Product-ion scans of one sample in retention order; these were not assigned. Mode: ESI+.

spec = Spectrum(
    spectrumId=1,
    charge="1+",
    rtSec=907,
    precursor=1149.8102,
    Mz=[390.692, 594.428, 627.457, 694.696, 698.744, 723.291, 726.314, 758.784, 843.939, 873.696, 952.702, 1000.730, 1009.498, 1055.884, 1061.938, 1063.775, 1089.228, 1091.980, 1113.124, 1113.954, 1119.858, 1131.998],
    intensity=[15, 14, 12, 9, 9, 10, 20, 11, 13, 11, 13, 6, 15, 7, 7, 10, 17, 14, 18, 27, 22, 100]
)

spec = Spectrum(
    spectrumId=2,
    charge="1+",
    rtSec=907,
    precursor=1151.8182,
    Mz=[90.120, 100.874, 132.004, 165.880, 175.905, 360.293, 562.511, 651.321, 817.854, 844.708, 886.262, 898.788],
    intensity=[72, 75, 99, 68, 73, 77, 100, 81, 73, 79, 86, 91]
)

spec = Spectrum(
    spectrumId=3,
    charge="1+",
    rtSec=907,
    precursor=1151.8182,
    Mz=[543.221, 610.145, 625.452, 727.605, 764.546, 771.565, 813.651, 843.213, 849.733, 862.677, 912.928, 913.785, 934.628, 965.694, 1007.561, 1017.540, 1083.705, 1093.817, 1119.124, 1120.092, 1133.858, 1134.882],
    intensity=[7, 6, 17, 6, 5, 6, 7, 6, 7, 5, 6, 13, 9, 6, 8, 5, 9, 7, 5, 14, 100, 12]
)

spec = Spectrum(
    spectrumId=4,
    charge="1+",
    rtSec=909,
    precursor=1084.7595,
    Mz=[625.358, 643.371, 657.530, 661.393, 919.697, 1066.805],
    intensity=[3, 19, 3, 100, 3, 10]
)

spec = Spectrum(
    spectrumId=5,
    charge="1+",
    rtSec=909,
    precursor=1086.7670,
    Mz=[593.432, 607.406, 643.400, 644.525, 645.474, 658.538, 661.497, 662.384, 663.416, 675.428, 676.531, 677.523, 707.576, 920.731, 921.756, 973.091, 1040.773, 1043.000, 1050.793, 1054.695, 1068.790, 1069.520],
    intensity=[3, 3, 17, 19, 19, 4, 51, 100, 80, 3, 3, 5, 4, 5, 7, 3, 4, 3, 6, 4, 66, 3]
)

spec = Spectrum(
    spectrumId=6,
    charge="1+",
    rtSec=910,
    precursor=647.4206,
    Mz=[177.054, 479.233, 535.296, 591.359, 647.420],
    intensity=[2, 12, 78, 100, 57]
)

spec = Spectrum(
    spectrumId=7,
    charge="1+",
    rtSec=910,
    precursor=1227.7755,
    Mz=[536.390, 692.547, 713.534, 826.489, 838.749, 839.583, 952.636, 953.549, 989.689, 1024.923, 1099.196, 1099.835, 1114.153, 1139.828, 1158.724, 1159.724, 1173.988, 1191.841, 1195.934, 1199.854, 1209.872, 1210.979],
    intensity=[10, 5, 9, 53, 5, 16, 81, 3, 3, 3, 23, 100, 3, 5, 3, 4, 3, 11, 7, 3, 42, 5]
)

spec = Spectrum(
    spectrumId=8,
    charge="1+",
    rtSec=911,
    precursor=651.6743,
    Mz=[326.302, 510.506, 583.416, 591.523, 595.416, 609.555, 615.512, 633.509, 634.512],
    intensity=[100, 6, 3, 3, 3, 8, 3, 29, 3]
)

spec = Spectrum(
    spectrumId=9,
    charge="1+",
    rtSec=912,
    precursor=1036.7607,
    Mz=[558.518, 591.521, 609.433, 613.333, 627.440, 887.845, 905.787, 1000.758, 1004.927, 1018.844, 1019.810],
    intensity=[6, 3, 34, 9, 100, 3, 7, 4, 3, 48, 4]
)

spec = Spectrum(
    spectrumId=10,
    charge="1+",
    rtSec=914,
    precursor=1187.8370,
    Mz=[447.383, 575.352, 706.027, 875.669, 909.273, 951.632, 1048.904, 1050.704, 1073.161, 1104.009, 1111.712, 1117.710, 1118.863, 1127.914, 1129.821, 1143.974, 1151.892, 1155.791, 1156.501, 1160.268, 1169.828, 1170.879],
    intensity=[3, 4, 4, 4, 6, 4, 6, 4, 7, 4, 4, 5, 4, 5, 10, 7, 15, 16, 5, 6, 100, 8]
)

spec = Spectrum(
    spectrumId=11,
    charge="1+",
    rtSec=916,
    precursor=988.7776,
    Mz=[111.044, 115.075, 143.070, 988.776],
    intensity=[1, 1, 2, 100]
)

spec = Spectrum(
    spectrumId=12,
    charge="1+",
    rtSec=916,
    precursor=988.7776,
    Mz=[571.396, 970.754, 971.757],
    intensity=[28, 100, 28]
)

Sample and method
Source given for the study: soil microbial community
MS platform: LTQ Orbitrap Velos Pro
Run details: treatment: rewetting with water to 19% gravimetric water; method: LC-MS/MS positive mode, reversed-phase lipidomics; time: 30 min after wet-up; material: arid grassland soil
Data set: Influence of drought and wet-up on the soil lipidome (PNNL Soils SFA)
